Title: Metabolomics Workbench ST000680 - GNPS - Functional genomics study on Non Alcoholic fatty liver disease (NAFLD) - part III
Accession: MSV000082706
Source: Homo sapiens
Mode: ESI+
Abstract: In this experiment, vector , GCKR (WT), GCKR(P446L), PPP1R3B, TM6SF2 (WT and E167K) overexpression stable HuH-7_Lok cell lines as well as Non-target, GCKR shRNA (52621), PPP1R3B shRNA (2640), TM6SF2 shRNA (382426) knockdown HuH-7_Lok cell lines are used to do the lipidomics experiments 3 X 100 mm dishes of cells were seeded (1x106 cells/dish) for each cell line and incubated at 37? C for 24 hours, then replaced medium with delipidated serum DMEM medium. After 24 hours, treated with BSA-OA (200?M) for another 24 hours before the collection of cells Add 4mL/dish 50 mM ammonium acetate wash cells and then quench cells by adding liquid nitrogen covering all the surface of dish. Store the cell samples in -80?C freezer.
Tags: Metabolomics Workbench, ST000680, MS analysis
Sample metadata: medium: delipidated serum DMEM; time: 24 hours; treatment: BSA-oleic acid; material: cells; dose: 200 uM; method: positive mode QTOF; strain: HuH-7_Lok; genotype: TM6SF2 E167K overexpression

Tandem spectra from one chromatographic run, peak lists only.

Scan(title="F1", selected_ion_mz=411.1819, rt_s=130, peakList={59.062: 15, 105.068: 20, 133.064: 356, 215.097: 39, 243.092: 62, 277.115: 22, 296.167: 23, 296.188: 57, 304.704: 34, 411.180: 1000})

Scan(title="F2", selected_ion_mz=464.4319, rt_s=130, peakList={88.113: 470, 173.020: 22, 292.284: 14, 303.230: 151, 431.080: 66, 446.297: 36, 464.433: 1000})

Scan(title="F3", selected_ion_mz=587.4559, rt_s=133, peakList={219.175: 1000, 309.186: 366, 309.218: 366, 373.251: 602, 429.237: 431, 430.282: 431, 467.190: 562, 475.081: 453, 505.172: 467, 527.074: 477, 527.129: 836, 527.161: 716, 527.264: 418, 543.228: 363, 552.339: 366, 570.305: 372, 570.368: 497, 570.464: 497})

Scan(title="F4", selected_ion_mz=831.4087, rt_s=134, peakList={553.259: 1000, 831.408: 147})

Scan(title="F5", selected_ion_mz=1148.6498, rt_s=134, peakList={618.332: 32, 618.378: 1000, 1088.575: 92, 1088.619: 42, 1148.665: 252})

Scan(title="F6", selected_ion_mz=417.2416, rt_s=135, peakList={59.064: 61, 119.087: 16, 123.081: 11, 254.294: 48, 279.210: 25, 279.225: 125, 296.195: 52, 296.209: 17, 297.201: 189, 312.292: 53, 335.123: 106, 339.243: 166, 353.325: 141, 357.215: 170, 399.317: 237, 399.348: 60, 417.241: 1000})

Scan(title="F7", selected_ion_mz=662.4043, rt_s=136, peakList={132.137: 477, 184.074: 371, 295.194: 41, 301.206: 82, 339.292: 87, 346.222: 99, 384.220: 46, 521.390: 366, 531.282: 54, 542.118: 110, 602.471: 87, 645.349: 173, 645.386: 60, 662.397: 1000})

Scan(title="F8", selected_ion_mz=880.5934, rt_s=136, peakList={119.085: 43, 151.101: 74, 263.131: 56, 333.296: 52, 350.336: 144, 397.217: 57, 411.187: 58, 531.278: 1000, 548.300: 499, 624.461: 57, 820.599: 49, 863.500: 67, 863.610: 50, 880.594: 479})

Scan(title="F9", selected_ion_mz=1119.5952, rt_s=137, peakList={587.459: 46, 589.325: 1000, 1059.516: 121, 1119.609: 78})

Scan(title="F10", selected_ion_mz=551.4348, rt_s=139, peakList={119.086: 156, 120.086: 65, 120.095: 29, 133.061: 39, 134.075: 37, 184.071: 40, 236.150: 28, 237.162: 45, 238.171: 55, 295.193: 788, 297.126: 39, 310.135: 60, 431.123: 57, 491.205: 30, 491.278: 45, 533.277: 31, 534.288: 675, 551.437: 1000})

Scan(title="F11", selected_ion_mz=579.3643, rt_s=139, peakList={300.290: 36, 301.142: 1000, 301.211: 208, 301.290: 48, 579.361: 247})

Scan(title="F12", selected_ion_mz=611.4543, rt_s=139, peakList={241.182: 43, 295.193: 980, 295.217: 31, 296.199: 32, 317.101: 33, 333.156: 80, 355.214: 122, 356.074: 65, 551.293: 43, 551.435: 1000, 611.455: 299})

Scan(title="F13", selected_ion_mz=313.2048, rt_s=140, peakList={91.054: 807, 121.029: 49, 149.022: 1000, 170.118: 47, 205.086: 352, 239.067: 47, 253.120: 51, 281.251: 81, 295.195: 571})

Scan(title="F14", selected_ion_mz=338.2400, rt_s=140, peakList={59.062: 389, 60.064: 104, 60.081: 99, 84.079: 13, 101.061: 22, 127.082: 16, 171.135: 28, 255.078: 93, 280.172: 36, 303.227: 13, 303.278: 25, 338.237: 1000})

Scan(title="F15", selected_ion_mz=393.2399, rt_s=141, peakList={59.060: 32, 59.067: 15, 114.089: 14, 149.022: 143, 150.028: 47, 151.030: 86, 206.085: 77, 279.109: 21, 280.168: 32, 310.166: 34, 311.174: 56, 311.246: 17, 311.262: 28, 333.163: 70, 333.212: 75, 393.238: 1000})

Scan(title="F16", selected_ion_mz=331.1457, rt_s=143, peakList={91.056: 77, 147.081: 61, 149.020: 68, 150.024: 47, 205.099: 53, 205.109: 76, 220.125: 752, 223.145: 67, 225.071: 46, 234.151: 42, 235.148: 659, 236.118: 88, 251.145: 112, 281.106: 44, 282.255: 81, 313.140: 43, 314.142: 151, 331.146: 1000})

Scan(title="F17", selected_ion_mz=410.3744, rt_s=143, peakList={59.062: 173, 102.134: 20, 132.139: 151, 308.961: 12, 410.374: 1000})

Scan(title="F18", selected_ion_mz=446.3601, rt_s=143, peakList={133.107: 48, 135.116: 45, 159.114: 49, 189.161: 50, 231.161: 47, 239.184: 72, 283.253: 66, 345.208: 799, 345.235: 48, 365.328: 126, 383.329: 783, 386.016: 61, 405.227: 99, 405.264: 52, 405.323: 73, 411.324: 956, 429.340: 70, 446.364: 1000})

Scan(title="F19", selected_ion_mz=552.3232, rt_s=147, peakList={88.111: 119, 119.082: 14, 184.069: 36, 184.082: 31, 185.079: 19, 235.147: 26, 279.160: 44, 331.152: 48, 455.132: 44, 476.232: 79, 494.234: 58, 494.309: 14, 508.235: 14, 511.214: 18, 534.338: 22, 535.283: 60, 535.306: 53, 552.323: 1000})

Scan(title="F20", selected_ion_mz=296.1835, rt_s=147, peakList={121.028: 33, 149.023: 1000, 205.086: 167, 279.160: 164})

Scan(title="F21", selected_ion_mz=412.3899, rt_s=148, peakList={59.062: 309, 100.117: 56, 135.125: 79, 311.257: 159, 327.230: 173, 371.162: 87, 376.322: 513, 394.359: 45, 395.254: 90, 412.394: 1000})

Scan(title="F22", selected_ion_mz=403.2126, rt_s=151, peakList={59.065: 26, 321.212: 790, 339.212: 27, 343.204: 346, 362.228: 65, 362.247: 49, 403.213: 1000})

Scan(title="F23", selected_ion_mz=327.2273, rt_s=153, peakList={59.061: 7, 62.062: 11, 98.982: 25, 153.068: 27, 155.081: 5, 174.996: 33, 211.150: 6, 215.031: 15, 250.996: 35, 251.040: 34, 309.181: 5, 309.304: 23, 310.266: 5, 310.285: 20, 327.226: 1000})

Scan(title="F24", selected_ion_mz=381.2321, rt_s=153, peakList={321.209: 1000, 322.213: 31})

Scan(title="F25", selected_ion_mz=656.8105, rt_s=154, peakList={525.179: 38, 526.185: 38, 527.184: 81, 581.243: 161, 582.244: 84, 583.249: 377, 637.305: 536, 638.309: 41, 639.312: 1000, 640.317: 101, 654.333: 76, 656.807: 214})

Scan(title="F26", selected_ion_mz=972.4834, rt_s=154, peakList={525.182: 30, 581.243: 194, 637.305: 1000, 638.312: 99, 654.332: 378, 655.337: 31, 972.483: 272})

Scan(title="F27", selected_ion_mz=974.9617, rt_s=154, peakList={581.245: 171, 637.306: 1000, 638.308: 138, 639.313: 66, 640.320: 44, 654.331: 219, 659.289: 760, 660.288: 47, 966.442: 41, 974.961: 748})

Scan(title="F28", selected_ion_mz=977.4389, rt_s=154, peakList={659.287: 1000, 660.294: 59, 977.440: 938})

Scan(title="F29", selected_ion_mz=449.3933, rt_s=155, peakList={59.061: 305, 183.119: 13, 397.345: 59, 415.357: 61, 449.390: 1000})

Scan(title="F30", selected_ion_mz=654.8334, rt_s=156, peakList={337.025: 69, 393.087: 68, 469.119: 44, 525.181: 209, 526.184: 32, 581.244: 679, 582.248: 154, 637.306: 1000, 638.312: 494})

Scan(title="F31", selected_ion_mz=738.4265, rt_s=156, peakList={102.090: 17, 102.128: 160, 525.176: 11, 525.199: 8, 581.245: 65, 637.300: 216, 738.421: 1000})

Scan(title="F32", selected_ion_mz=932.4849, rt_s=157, peakList={581.241: 132, 637.306: 1000, 654.332: 409, 932.486: 84})

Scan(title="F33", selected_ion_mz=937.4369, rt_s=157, peakList={301.141: 333, 637.307: 58, 638.319: 35, 659.286: 1000, 937.440: 981})

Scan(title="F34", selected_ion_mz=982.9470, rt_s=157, peakList={581.248: 142, 637.309: 929, 638.321: 70, 654.335: 235, 675.263: 1000, 676.257: 44, 982.945: 530})

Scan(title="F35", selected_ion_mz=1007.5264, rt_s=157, peakList={369.308: 90, 370.304: 81, 581.231: 96, 581.266: 80, 637.301: 1000, 638.319: 156, 654.334: 402, 655.362: 65, 659.289: 156, 675.256: 62, 717.252: 89, 719.238: 149, 724.418: 814, 737.263: 86, 947.483: 68, 947.516: 224, 947.561: 93, 1007.515: 123})

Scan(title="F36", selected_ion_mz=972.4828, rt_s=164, peakList={581.242: 142, 637.307: 1000, 638.312: 55, 654.333: 295, 972.482: 277})

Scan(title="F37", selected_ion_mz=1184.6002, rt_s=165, peakList={397.202: 48, 531.275: 1000, 548.301: 73, 637.305: 240, 654.333: 94, 1184.605: 611})

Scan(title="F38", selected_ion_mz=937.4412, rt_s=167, peakList={301.141: 324, 659.288: 915, 937.438: 1000})

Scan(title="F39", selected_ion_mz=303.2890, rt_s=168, peakList={89.059: 978, 102.093: 449, 107.069: 689, 107.077: 306, 244.130: 694, 285.175: 1000})

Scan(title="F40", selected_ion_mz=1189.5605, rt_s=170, peakList={553.253: 976, 659.285: 110, 1189.553: 1000})

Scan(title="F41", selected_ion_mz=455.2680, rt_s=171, peakList={321.210: 1000, 395.248: 215, 414.268: 33, 455.268: 743})

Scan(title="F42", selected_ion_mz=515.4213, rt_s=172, peakList={59.062: 39, 321.211: 827, 322.215: 61, 379.176: 33, 395.246: 272, 442.322: 36, 453.210: 76, 455.189: 31, 455.266: 1000, 456.272: 49})

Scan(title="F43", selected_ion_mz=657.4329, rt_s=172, peakList={301.141: 1000, 379.284: 314, 583.244: 52, 584.250: 208, 639.317: 52, 640.317: 704, 657.431: 268})

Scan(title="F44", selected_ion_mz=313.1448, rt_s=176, peakList={91.056: 719, 149.022: 1000, 205.085: 438, 239.068: 38, 281.253: 31, 295.269: 95, 296.236: 32})

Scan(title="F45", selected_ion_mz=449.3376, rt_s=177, peakList={59.062: 356, 284.957: 14, 368.343: 11, 386.328: 11, 386.353: 93, 414.348: 127, 431.353: 35, 449.341: 1000})

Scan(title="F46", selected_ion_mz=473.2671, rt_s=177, peakList={59.062: 121, 88.113: 211, 301.151: 18, 413.321: 14, 473.266: 1000})

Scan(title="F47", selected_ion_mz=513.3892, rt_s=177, peakList={59.063: 144, 133.086: 52, 156.959: 94, 156.968: 90, 177.110: 75, 321.212: 209, 327.203: 82, 328.190: 82, 379.161: 132, 379.181: 139, 395.242: 90, 453.209: 1000, 453.324: 120, 455.231: 241, 455.274: 96, 496.389: 75, 504.853: 76, 504.869: 232})

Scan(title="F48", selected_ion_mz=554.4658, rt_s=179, peakList={133.083: 43, 207.031: 67, 223.064: 192, 266.998: 164, 281.049: 137, 297.083: 33, 327.201: 42, 355.068: 454, 371.101: 615, 419.176: 53, 420.187: 126, 493.407: 31, 519.129: 37, 519.147: 44, 537.146: 61, 537.436: 402, 552.521: 30, 554.461: 1000})

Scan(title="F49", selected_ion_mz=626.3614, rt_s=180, peakList={88.113: 117, 104.103: 17, 184.071: 29, 213.223: 12, 301.141: 41, 301.272: 7, 360.747: 24, 566.259: 30, 608.464: 5, 609.486: 10, 609.512: 5, 626.366: 1000})

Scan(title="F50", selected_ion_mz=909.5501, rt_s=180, peakList={379.282: 35, 553.254: 1000, 909.555: 214})

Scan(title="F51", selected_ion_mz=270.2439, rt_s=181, peakList={69.073: 82, 81.071: 140, 88.115: 53, 95.089: 214, 97.104: 42, 109.101: 147, 119.087: 46, 123.117: 47, 133.098: 114, 147.118: 86, 175.149: 271, 193.158: 274, 211.168: 313, 228.199: 1000, 235.203: 87})

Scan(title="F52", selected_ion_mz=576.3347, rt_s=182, peakList={119.086: 189, 133.065: 64, 263.126: 88, 307.111: 42, 397.201: 90, 411.185: 53, 531.271: 1000, 559.380: 31, 576.334: 582})

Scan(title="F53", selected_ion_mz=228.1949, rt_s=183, peakList={55.057: 116, 67.057: 156, 81.070: 136, 83.085: 102, 95.085: 326, 97.100: 78, 109.101: 162, 119.087: 108, 123.119: 49, 133.100: 138, 135.116: 61, 147.119: 52, 151.144: 54, 165.128: 56, 175.147: 438, 193.158: 362, 211.172: 160, 228.194: 1000})

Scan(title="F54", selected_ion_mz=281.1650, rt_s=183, peakList={121.027: 37, 122.032: 69, 149.023: 592, 150.026: 775, 151.028: 1000, 205.089: 64, 206.092: 118, 207.092: 211, 281.166: 232})

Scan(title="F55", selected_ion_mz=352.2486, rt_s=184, peakList={74.098: 1000, 88.117: 42, 149.023: 54, 279.089: 204, 334.054: 122, 334.168: 41, 335.229: 122})

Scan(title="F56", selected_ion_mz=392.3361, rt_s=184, peakList={71.087: 59, 121.029: 36, 149.023: 1000, 150.027: 472, 167.035: 204, 168.035: 40, 179.090: 88, 205.078: 39, 234.202: 48, 271.943: 32, 279.153: 65, 280.161: 123, 309.148: 41})

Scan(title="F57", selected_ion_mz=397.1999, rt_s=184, peakList={88.112: 22, 101.028: 93, 119.087: 151, 156.094: 115, 199.115: 163, 263.131: 244, 338.975: 85, 380.288: 90, 397.205: 1000})

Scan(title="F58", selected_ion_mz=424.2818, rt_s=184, peakList={88.116: 13, 110.003: 14, 133.103: 16, 222.128: 38, 237.150: 258, 239.147: 37, 265.143: 11, 266.148: 112, 389.297: 13, 389.350: 27, 407.338: 68, 407.366: 20, 422.251: 14, 422.267: 52, 422.288: 54, 424.284: 1000})

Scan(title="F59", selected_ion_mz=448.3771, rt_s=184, peakList={59.068: 58, 169.107: 131, 184.072: 34, 235.148: 39, 367.327: 385, 385.342: 843, 413.184: 102, 413.317: 77, 413.340: 1000, 413.355: 307, 431.295: 104, 431.349: 52})

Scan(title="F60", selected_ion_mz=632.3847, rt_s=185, peakList={59.066: 23, 88.116: 26, 101.110: 15, 102.126: 64, 102.136: 25, 382.178: 74, 531.268: 12, 632.383: 1000})
